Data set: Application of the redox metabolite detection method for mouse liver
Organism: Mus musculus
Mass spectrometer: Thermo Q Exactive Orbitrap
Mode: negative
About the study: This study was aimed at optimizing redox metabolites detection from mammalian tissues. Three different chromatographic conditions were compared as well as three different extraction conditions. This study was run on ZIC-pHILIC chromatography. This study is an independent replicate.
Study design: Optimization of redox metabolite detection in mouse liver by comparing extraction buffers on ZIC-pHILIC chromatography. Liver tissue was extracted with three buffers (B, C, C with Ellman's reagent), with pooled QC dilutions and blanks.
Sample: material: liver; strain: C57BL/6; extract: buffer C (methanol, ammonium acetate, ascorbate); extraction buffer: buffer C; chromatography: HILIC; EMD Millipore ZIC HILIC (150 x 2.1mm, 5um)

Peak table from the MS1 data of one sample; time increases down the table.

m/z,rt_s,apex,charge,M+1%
490.411,319,3.3e4,-,-
292.192,319,2.9e4,-,-
298.047,319,2.8e4,-,-
295.264,319,2.1e4,-,-
381.374,319,2.0e4,-,-
89.032,320,9.5e4,-,-
220.009,320,8.9e4,-,-
146.046,320,7.2e4,-,-
270.975,320,6.3e4,-,-
188.061,320,5.4e4,-,-
212.980,320,4.3e4,-,-
149.995,320,3.3e4,-,-
148.033,320,3.0e4,-,-
294.904,320,2.7e4,-,-
236.174,320,2.5e4,-,-
360.072,320,2.4e4,-,-
239.129,320,2.4e4,-,-
360.888,320,2.1e4,-,-
247.045,320,2.1e4,-,-
89.002,322,1.3e5,-,-
203.104,322,3.5e4,-,-
310.878,322,3.4e4,-,-
294.135,322,3.1e4,-,-
236.096,322,2.8e4,-,-
152.035,322,2.7e4,-,-
166.023,322,2.6e4,-,-
223.134,322,2.3e4,-,-
269.979,322,2.2e4,-,-
262.153,322,2.0e4,-,-
228.932,323,1.1e5,-,-
89.034,323,6.8e4,-,-
196.011,323,3.4e4,-,-
191.108,323,3.0e4,-,-
241.048,323,2.6e4,-,-
80.012,323,2.4e4,-,-
318.944,323,2.3e4,-,-
89.028,325,1.8e5,-,-
115.021,325,1.4e5,-,-
162.960,325,7.2e4,-,-
138.942,325,3.7e4,-,-
226.083,325,2.9e4,-,-
93.001,325,2.8e4,-,-
221.155,325,2.7e4,-,-
89.040,325,2.6e4,-,-
342.963,325,2.5e4,-,-
245.047,326,1.0e5,-,-
289.037,326,6.8e4,-,-
820.574,326,3.7e4,-,-
107.934,326,3.2e4,-,-
234.158,326,3.2e4,-,-
207.012,326,2.9e4,-,-
301.057,326,2.8e4,-,-
244.051,326,2.8e4,-,-
199.134,326,2.6e4,-,-
432.088,326,2.6e4,-,-
236.105,326,2.3e4,-,-
149.009,326,2.3e4,-,-
280.903,328,3.0e4,-,-
140.035,328,2.9e4,-,-
199.098,328,2.8e4,-,-
334.896,328,2.5e4,-,-
251.165,328,2.1e4,-,-
142.051,328,2.0e4,-,-
298.990,329,1.3e5,-,-
99.008,329,7.6e4,-,-
89.047,329,7.1e4,-,-
222.011,329,5.2e4,-,-
232.925,329,4.7e4,-,-
136.040,329,4.4e4,-,-
114.020,329,4.2e4,-,-
321.211,329,2.9e4,-,-
111.045,329,2.9e4,-,-
241.145,329,2.8e4,-,-
297.280,329,2.3e4,-,-
103.015,329,2.2e4,-,-
341.196,330,2.1e4,-,-
188.939,331,1.2e5,-,-
320.896,331,3.6e4,-,-
222.915,331,3.5e4,-,-
130.092,331,2.9e4,-,-
180.989,331,2.8e4,-,-
96.970,331,2.6e4,-,-
163.113,331,2.3e4,-,-
131.084,331,2.3e4,-,-
100.004,331,2.1e4,-,-
225.150,331,2.1e4,-,-
155.002,332,5.5e4,-,-
298.914,332,3.9e4,-,-
236.979,332,2.6e4,-,-
276.932,332,2.6e4,-,-
350.870,332,2.2e4,-,-
137.105,334,1.5e5,-,-
146.966,334,8.1e4,-,-
169.087,334,5.8e4,-,-
127.040,334,3.0e4,-,-
283.164,334,2.7e4,-,-
269.212,334,2.6e4,-,-
145.087,334,2.0e4,-,-
182.989,335,4.4e4,-,-
142.087,335,2.3e4,-,-
448.579,335,2.3e4,-,-
132.868,335,2.3e4,-,-
223.076,335,2.2e4,-,-
183.139,335,2.2e4,-,-
253.093,337,7.1e4,-,-
142.999,337,4.2e4,-,-
215.065,337,3.7e4,-,-
207.139,337,3.0e4,-,-
213.143,337,2.5e4,-,-
223.134,338,2.6e4,-,-
165.997,338,2.6e4,-,-
253.031,338,2.5e4,-,-
220.936,338,2.3e4,-,-
279.109,338,2.3e4,-,-
198.954,340,6.2e4,-,-
204.971,340,4.9e4,-,-
123.056,340,3.3e4,-,-
144.975,340,2.9e4,-,-
89.028,341,7.2e4,-,-
152.002,341,5.7e4,-,-
182.010,341,3.5e4,-,-
130.993,341,2.4e4,-,-
342.567,343,1.4e5,-,-
842.562,343,2.2e4,-,-
86.025,343,2.1e4,-,-
136.974,343,2.1e4,-,-
236.005,344,1.5e5,-,-
329.048,344,1.1e5,1,13
686.145,344,7.6e4,-,-
352.051,344,5.2e4,-,-
125.900,344,2.9e4,-,-
345.022,344,2.6e4,-,-
123.009,344,2.6e4,-,-
435.012,344,2.6e4,-,-
125.061,344,2.0e4,-,-
395.020,346,6.4e4,-,-
125.024,346,2.9e4,-,-
177.041,347,1.0e5,-,-
141.092,347,4.8e4,-,-
89.022,347,4.2e4,-,-
193.009,347,3.8e4,-,-
179.056,347,3.6e4,-,-
255.019,347,3.5e4,-,-
141.017,347,3.2e4,-,-
211.134,347,2.6e4,-,-
149.061,347,2.6e4,-,-
201.077,347,2.1e4,-,-
265.164,347,2.0e4,-,-
155.002,349,9.4e4,-,-
305.030,349,5.8e4,-,-
112.012,349,2.1e4,-,-
394.965,350,1.1e5,-,-
289.038,350,6.0e4,-,-
200.020,350,3.3e4,-,-
180.989,350,3.1e4,-,-
236.979,350,2.5e4,-,-
270.101,350,2.1e4,-,-
330.069,352,3.0e4,-,-
449.025,352,2.6e4,-,-
337.041,352,2.3e4,-,-
233.030,352,1.5e5,-,-
579.119,352,4.7e4,-,-
371.058,352,3.3e4,-,-
425.581,352,2.2e4,-,-
355.052,353,5.5e4,-,-
349.077,353,3.9e4,-,-
163.025,353,7.3e4,-,-
116.035,353,7.0e4,-,-
470.190,353,3.9e4,-,-
409.110,353,3.2e4,-,-
492.171,353,3.1e4,-,-
239.065,353,2.3e4,-,-
573.111,353,2.2e4,-,-
424.579,355,1.2e5,2,40
351.056,355,9.6e4,-,-
205.065,355,7.8e4,-,-
155.010,355,6.8e4,-,-
321.066,355,4.1e4,-,-
418.099,355,3.4e4,-,-
303.055,355,3.0e4,-,-
141.056,355,2.5e4,-,-
307.105,355,2.5e4,-,-
388.100,355,2.4e4,-,-
149.097,355,2.3e4,-,-
163.040,355,2.2e4,-,-
119.035,356,8.1e4,-,-
150.017,356,3.8e4,-,-
149.045,356,3.7e4,-,-
173.082,356,3.7e4,-,-
176.056,356,3.5e4,-,-
123.009,356,2.9e4,-,-
313.165,356,2.8e4,-,-
187.061,356,2.2e4,-,-
319.079,356,2.2e4,-,-
281.089,356,2.1e4,-,-
307.066,357,3.2e4,-,-
543.139,357,2.7e4,-,-
137.105,358,1.5e5,-,-
268.070,358,1.4e5,-,-
136.028,358,5.6e4,-,-
137.024,358,4.9e4,-,-
126.905,358,4.9e4,-,-
396.116,358,4.8e4,-,-
211.028,358,3.8e4,-,-
166.023,358,2.7e4,-,-
207.012,358,2.4e4,-,-
397.093,358,2.4e4,-,-
94.993,358,2.2e4,-,-
191.108,358,2.2e4,-,-
467.087,358,2.2e4,-,-
236.979,358,2.2e4,-,-
231.099,358,2.1e4,-,-
236.096,358,2.0e4,-,-
394.965,359,4.6e4,-,-
536.157,359,8.0e4,-,-
178.041,359,3.9e4,-,-
674.219,359,3.6e4,-,-
267.093,359,3.1e4,-,-
92.025,359,3.0e4,-,-
140.986,359,2.7e4,-,-
189.040,359,2.6e4,-,-
176.093,359,2.5e4,-,-
133.066,359,2.5e4,-,-
227.129,359,2.4e4,-,-
228.000,359,2.4e4,-,-
407.138,359,2.3e4,-,-
382.551,359,2.3e4,-,-
441.090,361,9.2e4,1,24
267.085,361,7.5e4,-,-
139.051,361,5.2e4,-,-
384.153,361,4.8e4,-,-
850.172,361,2.9e4,-,-
281.114,361,2.9e4,-,-
107.050,361,2.7e4,-,-
151.076,361,2.6e4,-,-
244.094,361,2.2e4,-,-
188.093,361,2.1e4,-,-
262.153,361,2.0e4,-,-
93.019,362,2.7e4,-,-
283.068,363,1.4e5,1,15
406.135,363,1.1e5,-,-
463.072,363,7.0e4,1,28
144.002,364,5.5e4,-,-
203.020,364,4.2e4,-,-
143.035,364,3.2e4,-,-
275.041,364,3.1e4,-,-
166.041,364,3.0e4,-,-
137.941,364,2.6e4,-,-
125.900,364,2.5e4,-,-
195.051,364,2.5e4,-,-
141.019,364,2.2e4,-,-
348.087,365,5.6e4,-,-
201.113,365,4.2e4,-,-
411.141,365,3.2e4,-,-
179.076,365,2.7e4,-,-
467.193,365,2.4e4,-,-
88.988,365,2.2e4,-,-
170.082,365,2.1e4,-,-
429.152,366,5.3e4,-,-
175.025,367,1.3e5,-,-
365.037,367,1.3e5,-,-
173.540,367,7.2e4,-,-
208.986,367,4.6e4,-,-
124.988,367,4.0e4,-,-
485.204,367,3.7e4,-,-
152.535,367,3.6e4,-,-
127.004,367,3.6e4,-,-
93.019,367,3.0e4,-,-
157.051,367,2.8e4,-,-
125.061,367,2.6e4,-,-
818.559,367,2.5e4,-,-
191.039,367,2.5e4,-,-
141.056,367,2.2e4,-,-
495.119,368,7.8e4,1,27
101.024,368,1.8e5,-,-
102.020,368,1.1e5,-,-
127.051,368,4.4e4,-,-
220.147,368,4.4e4,-,-
185.118,368,3.9e4,-,-
213.143,368,3.4e4,-,-
100.040,368,2.8e4,-,-
123.009,368,2.7e4,-,-
221.182,368,2.7e4,-,-
94.030,368,2.2e4,-,-
361.089,370,1.5e5,1,16
348.029,370,9.3e4,1,31
364.053,370,8.8e4,-,-
169.062,370,5.8e4,-,-
340.071,370,4.9e4,-,-
322.060,370,3.8e4,-,-
72.993,370,2.9e4,-,-
477.135,370,2.6e4,-,-
133.014,370,2.3e4,-,-
200.020,370,2.3e4,-,-
144.030,371,9.0e4,-,-
126.020,371,4.5e4,-,-
336.058,371,4.3e4,-,-
152.035,371,3.5e4,-,-
207.012,371,3.1e4,-,-
112.040,371,2.6e4,-,-
287.005,371,2.4e4,-,-
180.034,371,2.2e4,-,-
154.058,373,6.4e4,-,-
289.037,373,6.3e4,-,-
145.062,373,5.3e4,-,-
202.109,373,4.3e4,-,-
189.004,373,4.3e4,-,-
93.001,373,3.7e4,-,-
383.071,373,2.7e4,-,-
188.069,373,2.5e4,-,-
166.015,373,2.3e4,-,-
209.054,374,1.0e5,-,-
125.072,374,3.9e4,-,-
369.008,374,3.1e4,-,-
93.019,374,3.0e4,-,-
125.097,374,2.8e4,-,-
143.083,374,2.8e4,-,-
517.211,374,2.5e4,-,-
221.118,374,2.0e4,-,-
83.014,376,1.1e5,-,-
116.035,376,4.7e4,-,-
241.145,376,3.3e4,-,-
96.009,376,2.8e4,-,-
265.057,376,2.4e4,-,-
125.900,376,2.3e4,-,-
165.997,376,2.1e4,-,-
354.961,376,2.1e4,-,-
88.988,376,2.1e4,-,-
317.019,377,1.1e5,-,-
338.073,377,8.0e4,-,-
126.987,377,7.4e4,-,-
225.065,377,7.4e4,-,-
125.995,377,5.4e4,-,-
255.019,377,3.1e4,-,-
112.012,377,2.9e4,-,-
74.025,377,2.7e4,-,-
162.960,377,2.3e4,-,-
119.035,379,1.5e5,-,-
172.025,379,7.6e4,-,-
234.697,379,4.0e4,-,-
183.103,379,3.1e4,-,-
258.945,379,2.8e4,-,-
130.051,379,2.2e4,-,-
192.103,379,2.1e4,-,-
105.056,379,2.1e4,-,-
116.934,380,4.1e4,-,-
148.033,380,3.6e4,-,-
457.175,380,2.6e4,-,-
145.087,382,2.3e4,-,-
157.051,382,2.2e4,-,-
161.009,383,1.3e5,-,-
93.019,383,3.2e4,-,-
107.934,383,3.0e4,-,-
353.037,383,2.4e4,-,-
194.991,385,7.5e4,-,-
173.057,385,3.7e4,-,-
190.044,385,3.0e4,-,-
151.001,385,2.3e4,-,-
132.868,385,2.0e4,-,-
295.140,386,3.7e4,-,-
88.988,386,2.3e4,-,-
144.002,386,2.1e4,-,-
77.970,386,2.1e4,-,-
149.010,388,3.0e4,-,-
223.134,388,2.8e4,-,-
130.051,388,2.6e4,-,-
136.040,389,8.7e4,-,-
156.050,389,3.3e4,-,-
216.099,389,3.1e4,-,-
103.004,389,2.2e4,-,-
154.051,391,3.9e4,-,-
109.041,391,3.4e4,-,-
107.050,391,3.2e4,-,-
139.077,391,2.6e4,-,-
123.009,391,2.2e4,-,-
344.036,392,7.9e4,2,51
836.156,392,1.5e5,1,32
258.044,392,7.2e4,3,27
152.981,392,4.5e4,-,-
185.022,392,3.8e4,-,-
116.080,392,3.4e4,-,-
111.045,392,2.9e4,-,-
381.543,392,2.9e4,-,-
151.076,392,2.5e4,-,-
503.196,392,2.4e4,-,-
199.134,392,2.3e4,-,-
177.028,392,2.3e4,-,-
418.073,394,1.0e5,2,29
391.033,394,4.5e4,-,-
315.023,394,3.8e4,2,31
145.087,394,2.0e4,-,-
382.551,394,2.0e4,-,-
75.009,395,1.5e5,-,-
194.082,395,4.3e4,-,-
131.024,395,4.2e4,-,-
242.078,395,3.7e4,-,-
125.900,395,2.8e4,-,-
195.045,395,2.5e4,-,-
194.940,395,2.4e4,-,-
293.114,395,2.3e4,-,-
